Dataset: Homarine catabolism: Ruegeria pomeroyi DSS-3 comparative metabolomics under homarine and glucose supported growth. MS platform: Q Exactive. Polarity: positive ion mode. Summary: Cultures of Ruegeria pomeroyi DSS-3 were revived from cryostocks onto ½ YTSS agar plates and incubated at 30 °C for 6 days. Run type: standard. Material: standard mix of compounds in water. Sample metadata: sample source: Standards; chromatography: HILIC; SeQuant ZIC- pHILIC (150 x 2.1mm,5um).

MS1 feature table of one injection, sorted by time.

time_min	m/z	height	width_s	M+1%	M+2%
24.47	247.9832	4.3e4	114	-	-
24.47	158.1540	2.5e4	9	-	-
24.47	232.9834	2.3e4	13	-	-
24.47	234.1336	2.2e4	8	-	-
24.47	206.9339	2.0e4	14	-	-
24.47	232.1136	1.9e4	7	-	-
24.47	179.9903	1.6e4	7	-	-
24.48	137.0822	1.3e5	47	-	-
24.48	104.9082	2.7e4	44	-	-
24.48	123.0666	2.6e4	9	-	-
24.48	136.9710	2.4e4	8	-	-
24.48	143.1066	2.4e4	28	-	-
24.50	137.0502	8.9e4	96	-	-
24.50	120.0327	4.8e4	57	-	-
24.50	226.7565	2.7e4	27	-	-
24.50	199.1693	2.6e4	10	-	-
24.50	180.1242	2.6e4	12	-	-
24.50	304.2480	2.5e4	55	-	-
24.50	79.0219	2.3e4	8	-	-
24.50	197.1034	2.3e4	8	-	-
24.50	171.0433	2.1e4	5	-	-
24.51	169.0458	9.7e4	101	-	-
24.51	61.0508	2.8e4	15	-	-
24.51	148.0868	2.7e4	11	-	-
24.51	202.0854	2.3e4	5	-	-
24.51	142.9963	2.0e4	16	-	-
24.53	198.1852	2.7e4	19	-	-
24.53	122.0602	2.6e4	14	-	-
24.53	62.0437	1.8e4	7	-	-
24.55	77.0393	5.1e4	15	-	-
24.55	161.0407	3.2e4	58	-	-
24.55	185.1032	2.6e4	6	-	-
24.55	159.0157	2.5e4	19	-	-
24.55	195.1238	1.9e4	7	-	-
24.55	89.0351	1.8e4	10	-	-
24.55	186.1487	1.6e4	7	-	-
24.56	184.0567	9.8e4	118	-	-
24.56	175.0390	4.6e4	44	-	-
24.56	213.0774	2.9e4	11	-	-
24.56	129.1216	2.6e4	6	-	-
